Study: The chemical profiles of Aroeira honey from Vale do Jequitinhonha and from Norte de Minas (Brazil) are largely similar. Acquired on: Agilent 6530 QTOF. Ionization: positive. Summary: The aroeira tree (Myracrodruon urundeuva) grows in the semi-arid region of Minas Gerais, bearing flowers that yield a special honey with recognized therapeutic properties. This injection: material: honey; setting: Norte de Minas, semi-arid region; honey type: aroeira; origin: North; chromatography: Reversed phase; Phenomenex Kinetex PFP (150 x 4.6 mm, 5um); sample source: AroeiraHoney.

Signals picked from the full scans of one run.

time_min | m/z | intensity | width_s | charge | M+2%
2.08 | 154.969 | 1.2e3 | 4 | - | -
2.09 | 102.943 | 5.1e3 | 5 | - | -
2.09 | 242.944 | 4.9e3 | 64 | - | -
2.09 | 112.972 | 4.4e3 | 3 | - | -
2.09 | 108.962 | 4.2e3 | 3 | - | -
2.09 | 146.960 | 3.9e3 | 4 | - | -
2.09 | 173.935 | 3.3e3 | 3 | - | -
2.09 | 143.055 | 3.2e3 | 4 | - | -
2.09 | 181.903 | 3.0e3 | 3 | - | -
2.09 | 204.885 | 2.2e3 | 3 | - | -
2.09 | 234.935 | 2.2e3 | 4 | - | -
2.09 | 129.004 | 2.0e3 | 4 | - | -
2.09 | 179.902 | 1.9e3 | 4 | - | -
2.09 | 128.023 | 1.8e3 | 2 | - | -
2.09 | 104.941 | 1.7e3 | 5 | - | -
2.09 | 143.970 | 1.6e3 | 5 | - | -
2.09 | 231.034 | 1.5e3 | 4 | - | -
2.09 | 166.895 | 1.5e3 | 3 | - | -
2.09 | 176.929 | 1.5e3 | 3 | - | -
2.09 | 213.959 | 1.5e3 | 3 | - | -
2.10 | 393.297 | 2.4e3 | 9 | 1 | -
2.10 | 168.895 | 2.3e3 | 4 | - | -
2.10 | 214.915 | 2.3e3 | 5 | - | -
2.10 | 249.045 | 2.0e3 | 5 | - | -
2.10 | 116.994 | 1.6e3 | 5 | - | -
2.10 | 156.960 | 1.2e3 | 5 | - | -
2.11 | 172.873 | 3.0e3 | 4 | - | -
2.11 | 192.933 | 1.3e3 | 5 | - | -
2.11 | 154.908 | 1.3e3 | 6 | - | -
2.12 | 166.959 | 3.7e3 | 7 | 1 | -
2.12 | 194.929 | 1.2e3 | 6 | - | -
2.13 | 100.955 | 2.5e3 | 7 | - | -
2.13 | 133.927 | 2.1e3 | 23 | - | -
2.13 | 109.028 | 4.6e3 | 16 | - | -
2.13 | 241.944 | 2.0e3 | 29 | - | -
2.14 | 134.942 | 1.6e3 | 3 | - | -
2.14 | 250.087 | 1.4e3 | 14 | - | -
2.14 | 110.976 | 1.3e3 | 8 | - | -
2.14 | 141.003 | 1.3e3 | 7 | - | -
2.16 | 302.143 | 4.7e3 | 6 | 1 | -
2.16 | 140.957 | 2.2e3 | 5 | - | -
2.16 | 315.159 | 1.5e3 | 6 | - | -
2.16 | 371.315 | 1.2e3 | 5 | - | -
2.17 | 121.029 | 3.8e3 | 3 | - | -
2.17 | 122.097 | 3.1e3 | 3 | - | -
2.17 | 109.944 | 2.5e3 | 3 | - | -
2.17 | 279.161 | 2.2e3 | 4 | - | -
2.17 | 297.240 | 2.0e3 | 5 | - | -
2.17 | 232.134 | 2.0e3 | 20 | - | -
2.17 | 329.172 | 1.2e3 | 15 | - | -
2.18 | 138.964 | 3.0e3 | 6 | - | -
2.18 | 161.059 | 2.7e3 | 4 | - | -
2.18 | 240.940 | 2.0e3 | 5 | - | -
2.18 | 273.186 | 1.6e3 | 4 | - | -
2.18 | 113.061 | 1.3e3 | 3 | - | -
2.18 | 134.892 | 1.9e3 | 5 | - | -
2.18 | 141.958 | 1.3e3 | 3 | - | -
2.21 | 293.184 | 1.5e3 | 3 | - | -
2.21 | 565.347 | 1.3e3 | 6 | - | -
2.21 | 579.363 | 1.2e3 | 6 | 1 | -
2.22 | 409.272 | 3.5e3 | 7 | - | -
2.22 | 578.291 | 2.5e3 | 2 | - | -
2.22 | 431.242 | 1.7e3 | 2 | - | -
2.22 | 369.277 | 1.2e3 | 7 | - | -
2.23 | 116.892 | 1.5e3 | 4 | - | -
2.24 | 264.845 | 3.6e3 | 3 | - | -
2.24 | 190.911 | 2.1e3 | 4 | - | -
2.24 | 276.872 | 1.7e3 | 3 | - | -
2.24 | 270.791 | 1.6e3 | 3 | - | -
2.24 | 444.797 | 1.3e3 | 2 | - | -
2.24 | 432.768 | 1.2e3 | 3 | - | -
2.24 | 282.816 | 4.9e3 | 3 | - | -
2.24 | 336.844 | 4.4e3 | 3 | - | -
2.24 | 542.731 | 3.4e3 | 2 | - | -
2.24 | 208.884 | 3.4e3 | 3 | - | -
2.24 | 458.770 | 3.3e3 | 2 | - | -
2.24 | 526.758 | 2.6e3 | 3 | - | -
2.24 | 266.843 | 2.0e3 | 3 | - | -
2.24 | 516.730 | 1.6e3 | 2 | - | -
2.24 | 320.868 | 1.6e3 | 3 | - | -
2.24 | 460.769 | 1.2e3 | 2 | - | -
2.25 | 212.851 | 3.3e3 | 4 | - | -
2.25 | 326.818 | 1.4e3 | 4 | - | -
2.27 | 430.244 | 3.7e3 | 7 | - | -
2.28 | 457.271 | 2.6e3 | 3 | 1 | 12
2.28 | 431.241 | 1.9e3 | 3 | - | -
2.28 | 345.146 | 1.8e3 | 5 | - | -
2.29 | 202.068 | 2.4e3 | 2 | - | -
2.29 | 426.088 | 1.5e3 | 2 | - | -
2.29 | 126.055 | 1.4e3 | 4 | - | -
2.29 | 290.060 | 1.3e3 | 4 | - | -
2.29 | 246.095 | 3.1e3 | 3 | - | -
2.29 | 542.149 | 2.5e3 | 4 | 1 | -
2.29 | 204.087 | 1.8e3 | 4 | - | -
2.29 | 346.089 | 1.7e3 | 5 | - | -
2.29 | 349.159 | 1.4e3 | 4 | - | -
2.30 | 300.119 | 5.4e3 | 4 | - | -
2.30 | 282.109 | 2.7e3 | 5 | - | -
2.30 | 238.119 | 2.7e3 | 6 | - | -
2.30 | 343.195 | 2.5e3 | 4 | - | -
2.30 | 120.954 | 1.5e3 | 6 | - | -
2.30 | 113.963 | 1.4e3 | 7 | - | -
2.31 | 278.123 | 4.4e3 | 7 | - | -
2.31 | 116.976 | 4.4e3 | 7 | - | -
2.31 | 337.172 | 4.0e3 | 5 | - | -
2.31 | 526.171 | 1.6e3 | 5 | - | -
2.31 | 158.082 | 1.5e3 | 5 | - | -
2.31 | 156.075 | 1.3e3 | 4 | - | -
2.31 | 256.130 | 1.3e3 | 4 | - | -
2.32 | 312.129 | 4.3e3 | 4 | - | -
2.32 | 131.930 | 3.4e3 | 6 | - | -
2.32 | 294.119 | 2.7e3 | 4 | - | -
2.32 | 413.266 | 2.7e3 | 8 | - | -
2.32 | 386.165 | 2.0e3 | 7 | - | -
2.32 | 128.070 | 1.6e3 | 4 | - | -
2.32 | 391.285 | 1.5e3 | 8 | - | -
2.32 | 302.141 | 1.4e3 | 4 | - | -
2.33 | 136.932 | 3.2e3 | 5 | - | -
2.33 | 118.920 | 3.1e3 | 4 | - | -
2.33 | 138.964 | 2.3e3 | 5 | - | -
2.33 | 118.087 | 1.7e3 | 7 | - | -
2.33 | 133.928 | 1.5e3 | 4 | - | -
2.33 | 276.109 | 1.4e3 | 5 | - | -
2.33 | 166.959 | 1.2e3 | 5 | - | -
2.34 | 121.051 | 5.2e3 | 6 | - | -
2.34 | 922.010 | 4.7e3 | 8 | 1 | -
2.34 | 273.108 | 1.6e3 | 4 | - | -
2.34 | 152.071 | 1.6e3 | 10 | - | -
2.34 | 140.957 | 1.5e3 | 6 | - | -
2.34 | 152.902 | 1.3e3 | 5 | - | -
2.34 | 436.340 | 1.2e3 | 2 | - | -
2.34 | 128.951 | 2.8e3 | 6 | - | -
2.35 | 452.117 | 2.2e3 | 4 | - | -
2.35 | 140.961 | 1.5e3 | 4 | - | -
2.36 | 301.017 | 2.9e3 | 3 | - | -
2.36 | 249.046 | 2.9e3 | 3 | - | -
2.36 | 169.008 | 2.8e3 | 4 | - | -
2.36 | 251.035 | 2.8e3 | 2 | - | -
2.36 | 247.130 | 2.4e3 | 4 | - | -
2.36 | 280.995 | 2.3e3 | 3 | - | -
2.36 | 229.119 | 1.4e3 | 4 | - | -
2.37 | 265.141 | 3.1e3 | 5 | - | -
2.37 | 436.144 | 2.7e3 | 3 | - | -
2.37 | 346.093 | 2.2e3 | 4 | - | -
2.37 | 316.994 | 1.9e3 | 3 | - | -
2.37 | 100.932 | 1.5e3 | 8 | - | -
2.38 | 279.039 | 4.0e3 | 2 | - | -
2.38 | 274.090 | 3.1e3 | 4 | - | -
2.38 | 330.118 | 2.8e3 | 4 | - | -
2.38 | 154.134 | 2.8e3 | 3 | - | -
2.38 | 497.057 | 2.6e3 | 3 | - | -
2.38 | 578.220 | 2.1e3 | 4 | - | -
2.38 | 492.170 | 2.1e3 | 3 | - | -
2.38 | 130.993 | 1.6e3 | 2 | - | -
2.38 | 254.994 | 1.6e3 | 4 | - | -
2.38 | 198.120 | 1.5e3 | 4 | - | -
2.38 | 144.980 | 1.2e3 | 3 | - | -
2.39 | 332.145 | 5.3e3 | 5 | - | -
2.39 | 320.135 | 5.0e3 | 5 | 1 | -
2.39 | 262.128 | 4.8e3 | 3 | - | -
2.39 | 458.184 | 4.7e3 | 5 | 1 | -
2.39 | 272.965 | 4.6e3 | 3 | - | -
2.39 | 265.049 | 4.6e3 | 3 | - | -
2.39 | 218.103 | 3.6e3 | 4 | - | -
2.39 | 410.166 | 3.4e3 | 4 | - | -
2.39 | 156.066 | 3.3e3 | 4 | - | -
2.39 | 288.110 | 3.3e3 | 3 | - | -
2.39 | 144.102 | 3.0e3 | 4 | - | -
2.39 | 244.118 | 3.0e3 | 4 | - | -
2.39 | 453.028 | 2.6e3 | 3 | - | -
2.39 | 368.154 | 2.5e3 | 8 | - | -
2.39 | 339.147 | 2.5e3 | 4 | - | -
2.39 | 398.165 | 2.3e3 | 6 | - | -
2.39 | 405.050 | 2.1e3 | 4 | - | -
2.39 | 277.049 | 1.9e3 | 2 | - | -
2.39 | 508.159 | 1.8e3 | 2 | - | -
2.39 | 189.017 | 1.7e3 | 4 | - | -
2.39 | 185.030 | 1.6e3 | 3 | - | -
2.39 | 150.027 | 1.5e3 | 9 | - | -
2.39 | 392.156 | 1.4e3 | 3 | - | -
2.39 | 332.965 | 1.4e3 | 3 | - | -
2.39 | 333.152 | 1.4e3 | 3 | - | -
2.39 | 417.149 | 1.3e3 | 4 | - | -
2.40 | 412.180 | 5.5e3 | 4 | - | -
2.40 | 162.077 | 5.5e3 | 4 | - | -
2.40 | 247.040 | 5.1e3 | 3 | - | -
2.40 | 187.019 | 4.5e3 | 5 | - | -
2.40 | 126.948 | 4.4e3 | 3 | - | -
2.40 | 157.008 | 4.2e3 | 4 | - | -
2.40 | 325.071 | 4.0e3 | 3 | - | -
2.40 | 154.087 | 3.6e3 | 3 | - | -
2.40 | 442.159 | 3.5e3 | 5 | - | -
2.40 | 307.060 | 3.5e3 | 4 | - | -
2.40 | 202.070 | 3.5e3 | 4 | - | -
2.40 | 176.970 | 3.1e3 | 2 | - | -
2.40 | 126.055 | 3.0e3 | 4 | - | -
2.40 | 442.188 | 3.0e3 | 3 | - | -
2.40 | 132.065 | 2.9e3 | 7 | - | -
2.40 | 124.991 | 2.9e3 | 6 | - | -
2.40 | 198.969 | 2.8e3 | 7 | - | -
